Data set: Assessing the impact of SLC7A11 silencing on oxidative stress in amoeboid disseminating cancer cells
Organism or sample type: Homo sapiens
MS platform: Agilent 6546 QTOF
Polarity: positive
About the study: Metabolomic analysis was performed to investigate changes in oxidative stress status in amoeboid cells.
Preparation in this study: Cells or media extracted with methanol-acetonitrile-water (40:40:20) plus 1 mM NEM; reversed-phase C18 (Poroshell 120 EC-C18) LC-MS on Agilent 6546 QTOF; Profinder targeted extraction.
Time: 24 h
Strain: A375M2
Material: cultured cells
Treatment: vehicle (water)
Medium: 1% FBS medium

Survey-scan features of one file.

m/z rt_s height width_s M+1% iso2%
255.112 905 7.1e3 6 - -
285.288 908 1.1e4 6 - -
261.108 908 5.8e3 6 - -
186.220 909 1.3e4 5 - -
268.298 910 9.3e3 7 - -
399.197 911 3.0e4 19 - -
283.309 911 6.4e3 8 - -
252.267 911 6.1e3 7 - -
249.220 912 3.3e4 15 28 -
505.331 912 3.3e4 13 26 8
343.293 912 1.2e4 5 32 -
240.231 912 9.7e3 5 - -
501.194 912 7.5e3 11 - -
331.247 913 2.3e4 5 19 -
288.288 913 1.6e4 5 - -
469.180 913 1.5e4 5 - -
365.275 913 6.9e3 6 - -
548.338 913 5.9e3 10 - -
400.200 914 7.2e3 20 28 -
500.376 915 8.4e3 14 33 -
523.177 917 3.5e4 6 26 8
246.126 918 6.0e3 6 - -
773.271 925 1.9e4 8 64 -
250.176 925 1.6e4 10 25 -
397.181 926 2.6e4 13 25 -
773.269 926 2.5e4 7 50 -
733.277 926 1.1e4 6 51 -
768.315 926 7.7e3 5 55 -
485.232 926 6.5e3 9 - -
466.239 926 6.0e3 5 - -
353.387 927 1.0e4 14 30 -
626.242 927 7.2e3 5 - -
664.197 928 2.8e4 6 40 18
200.236 928 2.8e4 5 13 -
441.207 928 1.9e4 6 25 -
320.293 929 7.3e3 5 - -
110.008 929 6.4e3 144 - -
244.262 930 1.5e4 5 - -
414.331 930 1.3e4 5 - -
227.124 932 1.8e4 6 17 -
471.217 932 1.1e4 23 39 -
261.223 932 7.6e3 5 - -
353.154 932 7.0e3 5 - -
437.232 932 6.8e3 220 33 -
271.164 933 1.2e4 5 - -
301.073 934 1.8e4 6 27 -
279.092 934 1.1e4 6 - -
263.235 935 7.6e3 15 - -
318.277 935 7.4e3 5 - -
626.241 935 7.0e3 7 - -
256.262 935 6.0e3 8 - -
435.151 936 1.2e4 9 25 -
665.200 936 9.4e3 5 - -
242.282 936 7.9e3 6 - -
426.160 937 5.8e3 6 33 -
304.885 938 8.0e3 221 - -
214.926 939 5.9e3 39 - -
441.206 941 6.0e3 6 - -
475.390 942 7.4e3 5 - -
667.199 943 9.1e3 6 - -
1273.455 943 6.2e3 4 68 -
1274.450 943 5.6e3 7 - -
643.268 943 5.6e3 6 51 -
431.258 945 8.2e3 7 - -
293.145 947 1.8e4 5 24 -
211.143 947 1.1e4 6 - -
367.134 947 6.8e3 5 - -
244.262 948 9.0e3 4 - -
773.270 949 1.1e4 7 - -
381.186 950 1.4e4 8 29 -
324.299 950 8.3e3 6 - -
657.305 951 1.0e4 10 33 -
467.144 953 8.8e3 9 - -
228.267 954 2.4e4 5 19 -
276.267 954 1.6e4 5 23 -
387.319 954 1.2e4 4 - -
451.169 954 1.0e4 14 45 -
387.139 954 8.4e3 6 - -
228.242 955 2.1e4 5 24 -
451.171 955 1.2e4 14 39 -
469.181 955 7.5e3 7 - -
207.031 955 6.9e3 5 - -
391.206 958 6.5e3 6 - -
611.242 959 1.1e4 6 30 -
773.271 960 3.1e4 7 42 11
225.194 960 6.6e3 5 - -
467.154 961 1.3e4 5 39 -
348.324 961 5.7e3 5 - -
270.277 962 9.4e3 5 - -
387.140 962 7.9e3 6 - -
453.206 962 5.6e3 18 - -
272.257 964 1.3e4 7 21 -
249.156 964 8.1e3 116 - -
294.238 964 6.1e3 8 - -
102.091 965 2.1e4 6 - -
244.226 965 1.4e4 4 11 -
389.182 965 9.3e3 6 28 -
405.157 965 6.2e3 5 - -
296.181 967 7.2e3 6 - -
265.103 967 6.7e3 6 30 -
666.199 967 6.2e3 16 - -
671.283 967 5.7e3 6 43 -
363.296 968 1.7e4 5 21 -
402.320 968 1.2e4 5 31 -
563.373 968 1.0e4 15 42 -
273.108 969 1.4e4 6 24 -
210.124 970 5.7e3 5 - -
277.251 973 2.2e4 23 - -
751.289 975 1.1e4 5 40 -
346.309 975 5.6e3 7 - -
664.198 976 3.8e4 15 35 -
342.371 976 1.3e4 5 - -
337.124 977 8.7e3 8 - -
469.180 977 7.6e3 6 39 -
538.249 978 1.5e4 6 41 -
375.297 979 6.0e3 5 - -
270.278 980 1.4e4 5 24 -
455.222 981 1.6e4 10 36 -
332.329 981 1.2e4 13 - -
486.164 981 1.1e4 5 27 -
380.325 981 6.0e3 5 - -
271.186 982 2.6e4 8 21 -
418.193 982 6.9e3 6 - -
776.276 982 6.8e3 6 - -
522.353 983 9.4e3 28 - -
396.210 983 6.6e3 5 - -
377.043 983 5.9e3 5 - -
402.150 983 5.8e3 5 - -
308.184 984 1.9e4 6 23 -
342.371 984 1.4e4 5 38 -
341.387 985 9.1e3 31 - -
544.335 985 7.0e3 26 - -
310.157 986 8.4e3 7 - -
340.356 987 1.9e4 5 - -
105.953 987 1.7e4 286 - -
302.304 987 8.1e3 5 - -
320.293 987 8.0e3 5 - -
348.324 987 7.7e3 6 - -
113.059 987 5.7e3 6 - -
338.127 988 9.5e3 6 - -
339.152 989 2.1e4 6 24 -
277.178 989 1.3e4 6 21 -
329.315 989 1.3e4 6 33 -
268.262 989 8.4e3 5 - -
262.142 989 7.2e3 7 - -
368.325 990 2.2e4 5 25 -
309.129 990 1.7e4 6 30 -
346.308 990 6.3e3 6 35 -
258.278 991 1.1e4 6 - -
342.371 992 1.3e4 6 28 -
648.224 993 2.5e4 6 34 -
453.186 993 1.9e4 8 34 -
402.356 993 1.2e4 33 38 -
898.323 993 6.9e3 6 55 -
297.131 993 6.8e3 9 - -
244.262 993 6.1e3 4 - -
469.160 994 9.6e3 6 43 -
409.145 995 9.0e3 13 - -
481.259 995 6.3e3 61 - -
264.897 996 8.3e3 200 - -
395.166 997 1.7e4 7 27 -
411.139 997 5.5e3 8 - -
341.358 998 6.7e3 4 - -
297.289 998 6.5e3 5 - -
453.165 1000 2.8e4 6 34 16
309.129 1000 1.3e4 6 - -
419.239 1000 7.4e3 5 27 -
648.242 1000 5.9e3 6 - -
316.320 1000 5.6e3 6 - -
270.314 1003 3.6e4 5 17 -
311.145 1003 3.5e4 11 17 -
342.371 1003 1.7e4 5 - -
664.198 1003 1.4e4 7 34 18
769.300 1004 1.6e4 10 63 14
489.301 1004 7.6e3 13 42 -
785.274 1004 5.8e3 8 40 29
340.356 1005 2.5e4 5 23 -
287.084 1006 2.4e4 7 - -
789.245 1006 1.6e4 6 - -
447.124 1006 9.5e3 6 - -
429.077 1006 7.1e3 5 - -
278.254 1006 6.5e3 20 - -
451.059 1006 6.3e3 5 - -
388.093 1007 2.7e4 6 28 9
898.318 1007 1.3e4 7 68 -
288.920 1008 7.0e3 160 - -
268.273 1008 5.6e3 5 - -
299.181 1009 1.1e4 7 - -
628.197 1009 5.8e3 5 61 -
348.324 1010 7.9e3 6 - -
116.052 1011 6.3e3 8 - -
311.029 1011 6.1e3 7 - -
619.196 1012 5.9e3 7 35 -
340.355 1013 2.6e4 5 23 -
316.320 1014 2.5e4 5 22 -
445.181 1014 6.7e3 13 39 -
350.986 1014 5.9e3 8 - -
419.157 1015 3.2e4 4 21 -
346.309 1015 9.1e3 5 32 -
282.277 1015 9.1e3 5 - -
395.161 1015 6.8e3 7 - -
348.988 1015 6.0e3 8 - -
423.134 1015 5.6e3 7 - -
209.116 1016 3.7e4 6 19 -
355.147 1016 3.2e4 6 19 -
293.173 1016 9.5e3 6 - -
153.054 1016 5.9e3 5 - -
403.197 1017 2.6e4 7 27 -
419.170 1017 2.0e4 8 29 18
228.267 1017 8.7e3 9 27 -
383.181 1018 1.5e4 9 22 20
516.283 1018 6.2e3 18 - -
232.111 1019 1.9e4 6 25 -
338.259 1019 8.5e3 5 - -
146.972 1019 7.4e3 87 - -
342.371 1020 2.9e4 5 24 -
515.280 1020 1.9e4 22 27 -
290.283 1020 8.0e3 5 - -
621.415 1021 6.1e3 15 35 -
385.161 1022 8.3e3 6 - -
453.186 1023 2.4e4 5 30 -
209.152 1023 7.4e3 7 - -
374.325 1024 2.4e4 6 26 -
277.176 1024 1.3e4 8 - -
469.160 1024 8.5e3 6 45 -
587.301 1024 7.0e3 16 35 -
340.356 1025 3.4e4 5 28 -
789.245 1025 3.0e4 6 45 20
774.274 1025 2.0e4 11 - -
537.207 1026 7.9e3 6 - -
286.879 1026 7.8e3 101 - -
467.136 1026 6.1e3 5 - -
393.307 1027 1.9e4 6 20 -
449.147 1027 1.8e4 5 40 -
326.377 1027 1.4e4 14 23 -
371.325 1027 1.3e4 6 30 -
456.197 1027 8.7e3 7 33 -
515.354 1027 6.2e3 8 29 -
268.262 1027 5.8e3 7 - -
365.312 1028 3.6e4 5 24 -
570.364 1028 1.2e4 42 - -
316.319 1028 9.6e3 4 - -
343.330 1028 6.8e3 4 - -
338.261 1030 1.1e4 6 - -
513.264 1031 7.4e3 12 40 -
304.549 1032 8.1e3 4 - -
304.571 1032 7.2e3 4 - -
304.590 1032 6.2e3 6 - -
304.633 1032 5.6e3 4 - -
380.254 1033 1.0e4 5 31 -
258.278 1034 3.0e4 6 20 -
569.361 1035 3.6e4 51 - -
514.145 1035 7.3e3 9 35 -
498.171 1035 6.4e3 6 - -
571.360 1035 6.2e3 54 41 -
331.129 1036 9.4e3 5 20 -
789.246 1036 9.0e3 5 35 -
774.273 1036 8.1e3 6 35 -
428.371 1036 5.7e3 9 - -
507.196 1037 1.2e4 6 29 -
315.155 1037 1.1e4 6 - -
265.178 1037 6.2e3 6 - -
432.236 1040 2.4e4 6 34 -
281.137 1040 2.1e4 5 20 -
967.589 1040 1.5e4 7 68 -
473.262 1040 1.0e4 7 - -
488.298 1040 9.7e3 6 42 -
951.594 1040 7.8e3 7 65 -
107.085 1040 6.9e3 8 - -
135.080 1041 1.9e4 5 - -
503.308 1041 7.4e3 6 31 -
753.573 1041 6.1e3 5 - -
256.298 1042 1.5e4 6 27 -
617.245 1044 2.0e4 9 43 11
896.301 1045 7.3e3 4 35 -
400.340 1045 6.4e3 7 - -
391.328 1046 1.8e4 5 31 -
898.318 1046 8.6e3 12 44 -
305.171 1046 7.4e3 9 - -
103.955 1047 3.5e4 290 - -
327.176 1047 1.2e4 6 - -
329.134 1047 5.8e3 7 - -
439.229 1047 5.6e3 6 - -
340.356 1048 3.3e4 5 27 -
471.217 1048 6.6e3 16 - -
395.166 1049 2.7e4 12 31 -
113.059 1050 2.3e4 6 - -
393.150 1050 1.2e4 5 20 -
339.153 1051 8.8e3 7 - -
339.119 1052 2.0e4 6 24 -
107.085 1052 9.2e3 5 - -
163.075 1052 8.2e3 6 - -
181.121 1052 6.2e3 6 - -
469.145 1053 1.6e4 6 31 -
241.142 1053 1.5e4 5 - -
269.137 1053 1.2e4 6 - -
454.173 1053 1.1e4 5 26 -
305.282 1053 1.0e4 55 - -
209.116 1053 7.8e3 6 - -
399.306 1053 6.3e3 33 - -
468.306 1054 8.9e3 7 31 -
191.142 1054 8.3e3 9 - -
1023.364 1054 7.8e3 17 55 -
429.186 1054 7.1e3 45 - -
329.228 1054 6.1e3 10 - -
490.289 1054 5.8e3 6 47 -
417.141 1056 1.9e4 5 26 -
325.094 1056 7.3e3 5 - -
409.181 1057 1.1e4 10 29 -
330.946 1057 1.1e4 8 - -
332.944 1057 6.4e3 8 - -
355.280 1057 5.5e3 50 - -
963.499 1058 9.7e3 6 56 -
493.245 1058 9.2e3 7 65 -
116.052 1058 5.9e3 8 - -
351.176 1059 1.1e4 6 - -
335.218 1059 6.3e3 33 26 -
471.231 1060 1.9e4 4 56 -
194.116 1060 8.4e3 6 - -
491.129 1060 6.9e3 6 - -
919.474 1061 3.8e4 6 55 18
285.092 1062 1.3e4 6 20 -
437.191 1063 3.0e4 7 26 -
453.166 1063 1.8e4 6 - -
307.075 1063 1.3e4 6 28 -
529.354 1063 9.4e3 15 41 -
449.146 1063 8.0e3 6 - -
235.132 1064 3.2e4 6 16 -
377.165 1064 1.5e4 5 - -
415.120 1064 1.1e4 5 - -
411.197 1065 1.9e4 17 31 -
273.088 1065 1.3e4 7 - -
787.511 1065 5.9e3 7 62 -
427.169 1065 5.7e3 18 30 -
318.314 1067 2.2e4 4 22 -
371.144 1067 8.0e3 12 28 -
426.356 1067 6.7e3 6 - -
330.335 1067 5.9e3 5 - -
179.142 1068 6.9e3 7 - -
898.319 1068 6.0e3 8 - -
451.192 1069 1.1e4 6 29 -
281.294 1069 6.3e3 5 - -
249.108 1070 1.1e4 6 - -
357.166 1070 7.3e3 6 - -
539.207 1071 2.0e4 6 29 -
423.197 1071 1.5e4 6 30 -
555.182 1071 9.7e3 6 - -
315.155 1072 3.7e4 6 23 -
331.129 1072 2.2e4 6 - -
288.252 1072 1.8e4 5 20 -
310.199 1072 1.3e4 6 - -
265.178 1072 1.1e4 6 - -
326.208 1072 5.6e3 6 - -
191.142 1073 5.9e3 8 - -
342.371 1074 1.0e4 5 27 -
146.972 1074 8.5e3 49 - -
407.166 1075 1.8e4 6 31 -
682.353 1076 5.5e3 5 - -
285.202 1077 8.3e3 6 - -
373.254 1077 5.9e3 10 - -
363.139 1077 5.9e3 5 - -
329.228 1079 6.1e3 7 - -
121.977 1079 5.7e3 53 - -
453.165 1081 1.8e4 7 28 12
437.192 1082 3.4e4 6 29 -
337.233 1082 2.8e4 6 18 -
507.217 1082 1.2e4 8 32 -
353.206 1082 6.5e3 7 - -
471.218 1083 7.7e3 21 - -
493.244 1084 2.5e4 6 75 -
963.500 1084 2.2e4 5 60 20
457.152 1084 8.6e3 6 - -
300.288 1085 5.6e3 12 - -
249.181 1086 1.1e4 6 - -
944.665 1086 5.7e3 11 - -
471.231 1087 3.3e4 5 48 -
935.448 1087 1.2e4 5 46 -
914.519 1087 8.0e3 6 72 -
425.286 1087 5.6e3 22 - -
525.228 1088 2.8e4 13 33 10
381.259 1088 2.1e4 9 23 -
539.244 1088 1.6e4 6 24 -
367.128 1089 7.2e3 7 - -
765.971 1089 7.0e3 4 - -
469.181 1089 6.1e3 14 - -
520.249 1090 2.7e4 5 30 -
448.252 1090 2.5e4 13 27 -
113.059 1090 9.0e3 15 - -
875.448 1090 8.1e3 5 - -
520.272 1090 7.8e3 9 - -
832.008 1090 6.3e3 11 - -
413.215 1091 1.3e4 5 27 -
431.227 1091 6.6e3 15 - -
494.321 1091 6.1e3 17 - -
341.194 1092 6.1e3 5 - -
810.002 1093 8.9e3 6 - -
495.218 1094 3.4e4 6 31 -
319.129 1094 1.5e4 7 - -
357.145 1094 8.9e3 7 - -
490.262 1094 6.4e3 7 38 -
